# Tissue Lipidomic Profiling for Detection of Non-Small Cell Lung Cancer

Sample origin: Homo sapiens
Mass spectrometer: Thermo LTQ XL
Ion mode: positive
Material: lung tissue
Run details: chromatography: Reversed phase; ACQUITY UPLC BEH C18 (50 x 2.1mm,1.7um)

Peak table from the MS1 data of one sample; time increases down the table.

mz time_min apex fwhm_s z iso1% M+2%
124.9999 6.12 5.5e6 14 - - -
750.5342 6.12 3.0e6 23 - - -
538.5098 6.12 2.2e6 16 - - -
798.5986 6.12 1.7e6 16 - - -
787.5826 6.12 1.7e6 9 - - -
195.6393 6.14 4.3e6 16 - - -
840.6213 6.14 2.6e6 18 - - -
820.5246 6.14 1.9e6 16 - - -
544.3029 6.14 1.8e6 20 - - -
783.6340 6.16 2.1e6 10 - - -
195.8901 6.16 1.8e6 18 - - -
627.5347 6.16 1.7e6 19 - - -
716.5609 6.16 1.6e6 20 - - -
796.5850 6.16 1.5e6 13 - - -
904.5875 6.16 9.0e5 7 - - -
102.0917 6.18 4.4e6 61 - - -
812.5964 6.18 2.0e6 13 - - -
818.5987 6.18 1.4e6 26 - - -
183.1356 6.18 1.4e6 21 - - -
167.0125 6.18 1.3e6 12 - - -
808.5053 6.20 2.4e6 11 - - -
781.9886 6.20 1.3e6 14 - - -
928.5884 6.23 3.0e6 14 1 58 -
754.5728 6.23 2.9e6 11 1 41 -
661.5284 6.23 2.4e6 14 - - -
171.1489 6.23 6.4e5 10 - - -
754.5340 6.25 4.6e6 21 1 49 -
830.5659 6.25 3.7e6 11 1 61 -
757.5364 6.25 2.7e6 20 - - -
755.6068 6.25 1.9e6 18 - - -
866.6386 6.25 1.2e6 7 - - -
770.5080 6.25 1.2e6 7 - - -
202.1432 6.25 1.1e6 14 - - -
739.5261 6.28 3.2e6 13 - - -
732.4849 6.28 3.2e6 19 1 64 -
780.5876 6.28 1.8e6 12 - - -
750.5663 6.28 1.5e6 12 - - -
429.3724 6.28 9.8e5 10 - - -
651.5344 6.30 3.1e6 12 - - -
813.5468 6.30 1.6e6 11 - - -
337.2735 6.32 1.3e6 10 - - -
817.6253 6.34 1.0e6 8 - - -
184.0775 6.34 9.0e5 12 - - -
725.5267 6.36 1.3e6 18 - - -
759.1480 6.38 4.0e6 21 3 76 -
816.5888 6.38 3.9e6 17 1 50 -
185.0572 6.38 3.9e6 55 - - -
796.5233 6.38 1.9e6 23 1 62 -
760.1515 6.38 1.9e6 15 - - -
758.0122 6.40 3.4e6 18 1 60 -
742.5743 6.40 2.9e6 14 - - -
124.9999 6.42 4.7e6 16 - - -
759.1395 6.42 3.6e6 9 3 85 -
682.5603 6.42 3.2e6 17 - - -
189.8902 6.42 2.8e6 23 - - -
820.5848 6.47 3.6e6 10 1 52 -
226.1200 6.47 1.5e6 27 - - -
736.5845 6.47 1.4e6 12 - - -
710.5086 6.47 1.3e6 17 - - -
690.5075 6.49 4.3e6 22 1 56 -
759.1180 6.49 1.6e6 8 - - -
652.5366 6.49 1.4e6 33 - - -
683.5631 6.49 1.3e6 22 - - -
783.9929 6.49 1.3e6 38 2 147 -
196.3942 6.49 9.2e5 34 - - -
196.1432 6.53 2.0e6 36 - - -
512.5039 6.53 1.0e6 23 - - -
854.5720 6.57 4.5e6 18 1 44 -
784.5084 6.57 3.4e6 36 1 66 -
599.5036 6.59 2.1e6 20 - - -
737.5151 6.59 1.5e6 7 - - -
626.5220 6.59 1.1e6 9 - - -
785.1908 6.59 9.3e5 33 - - -
176.3949 6.59 8.1e5 11 - - -
816.6210 6.61 2.8e6 21 - - -
703.5108 6.61 1.5e6 11 - - -
100.6195 6.61 1.4e6 11 - - -
727.5697 6.61 1.4e6 19 - - -
167.0127 6.61 1.0e6 74 - - -
388.3936 6.63 7.7e5 10 - - -
275.2576 6.63 6.4e5 8 - - -
100.5086 6.65 3.7e6 12 - - -
930.6032 6.65 1.7e6 13 - - -
100.6201 6.65 1.6e6 12 - - -
522.5974 6.65 1.5e6 18 1 51 -
739.5307 6.65 9.7e5 10 - - -
144.9820 6.65 8.5e5 10 - - -
736.5105 6.67 2.5e6 13 - - -
909.5461 6.67 2.2e6 9 - - -
625.5182 6.67 1.6e6 18 - - -
116.0707 6.67 6.5e5 15 - - -
103.1121 6.69 3.7e6 34 - - -
341.3049 6.69 2.6e6 21 - - -
645.5438 6.69 1.3e6 18 - - -
340.3482 6.72 8.9e5 11 - - -
817.6262 6.74 1.7e6 18 - - -
689.5591 6.74 1.1e6 63 - - -
723.5151 6.77 3.0e6 26 - - -
526.2925 6.77 1.4e6 23 - - -
794.5615 6.77 1.2e6 26 - - -
698.5128 6.77 1.0e6 11 - - -
140.0104 6.77 8.1e5 10 - - -
824.6150 6.79 2.4e6 23 - - -
792.5527 6.81 3.2e6 15 - - -
840.5659 6.81 3.0e6 24 - - -
757.5583 6.81 1.3e6 18 - - -
180.1355 6.81 6.4e5 7 - - -
770.5083 6.83 1.0e6 15 - - -
766.6476 6.85 2.0e6 11 - - -
429.3724 6.85 1.6e6 62 - - -
191.6407 6.85 8.8e5 18 - - -
724.5622 6.85 8.2e5 15 - - -
607.5086 6.87 1.6e6 24 - - -
703.6377 6.87 1.5e6 23 - - -
653.5489 6.87 1.4e6 35 - - -
841.5677 6.87 9.3e5 11 - - -
184.0775 6.87 7.7e5 13 - - -
864.5659 6.89 2.3e6 24 1 62 -
749.6160 6.89 1.8e6 13 1 60 -
778.5364 6.89 1.5e6 21 - - -
576.5071 6.89 1.3e6 13 - - -
519.4966 6.89 1.2e6 18 - - -
863.6253 6.89 8.5e5 29 - - -
118.0653 6.89 6.7e5 17 - - -
886.5797 6.91 2.5e6 16 - - -
842.6343 6.91 1.8e6 31 1 62 -
313.2736 6.91 1.4e6 23 - - -
771.5135 6.91 1.2e6 27 - - -
550.5194 6.91 9.8e5 20 - - -
738.5041 6.91 8.2e5 11 - - -
850.6335 6.91 7.9e5 18 - - -
275.2579 6.93 9.1e5 36 - - -
532.5086 6.93 8.0e5 16 - - -
675.5434 6.93 7.6e5 37 - - -
124.0870 6.93 7.5e5 42 - - -
863.5643 6.97 4.2e6 25 - - -
799.5482 6.97 1.1e6 17 - - -
779.5414 6.97 9.4e5 15 - - -
909.5461 6.97 8.3e5 16 - - -
716.5898 6.97 7.5e5 12 - - -
575.5030 6.99 3.1e6 17 - - -
743.6056 6.99 2.6e6 13 1 55 -
817.5778 6.99 1.7e6 12 - - -
554.5141 6.99 1.4e6 15 - - -
736.5263 6.99 1.3e6 18 - - -
826.5576 6.99 9.5e5 30 - - -
651.5670 6.99 9.0e5 28 - - -
123.0554 6.99 8.1e5 9 - - -
171.1490 7.02 1.0e6 15 - - -
830.5658 7.04 8.7e5 11 - - -
818.5693 7.04 7.1e5 20 - - -
492.4774 7.04 6.4e5 11 - - -
298.2739 7.04 6.2e5 21 - - -
102.0917 7.06 4.2e6 35 1 12 -
807.6359 7.06 2.0e6 14 - - -
775.6313 7.06 1.1e6 27 - - -
494.5659 7.06 8.0e5 25 - - -
791.5461 7.08 1.7e6 25 - - -
827.6619 7.08 1.5e6 22 - - -
340.2925 7.08 7.7e5 11 - - -
215.1640 7.08 7.2e5 21 - - -
601.5176 7.10 2.8e6 21 1 51 -
800.5564 7.10 1.5e6 15 1 61 -
612.5924 7.10 1.4e6 16 - - -
186.1488 7.10 7.7e5 39 - - -
826.6391 7.12 1.1e6 17 - - -
797.5291 7.12 9.6e5 25 - - -
226.1201 7.12 6.7e5 13 - - -
556.5297 7.12 6.2e5 7 - - -
804.5518 7.13 1.3e6 47 1 65 -
828.6640 7.13 1.1e6 20 - - -
192.1446 7.13 9.0e5 16 - - -
806.6026 7.13 7.2e5 22 - - -
391.2836 7.13 5.9e5 11 - - -
886.6298 7.15 4.7e6 16 - - -
103.1121 7.15 4.2e6 57 - - -
200.1643 7.15 8.3e5 40 - - -
599.5034 7.15 8.0e5 12 - - -
587.5502 7.17 1.6e6 12 - - -
643.5289 7.17 9.6e5 29 - - -
816.5873 7.21 4.1e6 10 1 64 -
452.3213 7.21 4.0e6 60 - - -
804.5889 7.21 1.3e6 15 - - -
748.6033 7.21 1.1e6 27 - - -
852.6558 7.21 9.5e5 11 - - -
770.5591 7.21 9.0e5 18 - - -
781.6346 7.21 7.5e5 13 - - -
198.8992 7.21 5.3e5 10 - - -
887.6314 7.23 2.2e6 17 - - -
764.5556 7.23 1.1e6 20 - - -
158.1174 7.23 9.6e5 64 - - -
198.6485 7.23 8.6e5 18 - - -
130.1590 7.23 6.1e5 39 - - -
758.6266 7.26 1.7e6 10 - - -
336.3257 7.26 8.1e5 13 - - -
442.4004 7.26 7.8e5 19 - - -
269.2108 7.26 6.5e5 37 - - -
171.1490 7.28 9.3e5 22 - - -
388.3937 7.28 8.0e5 25 - - -
738.5427 7.28 7.7e5 8 - - -
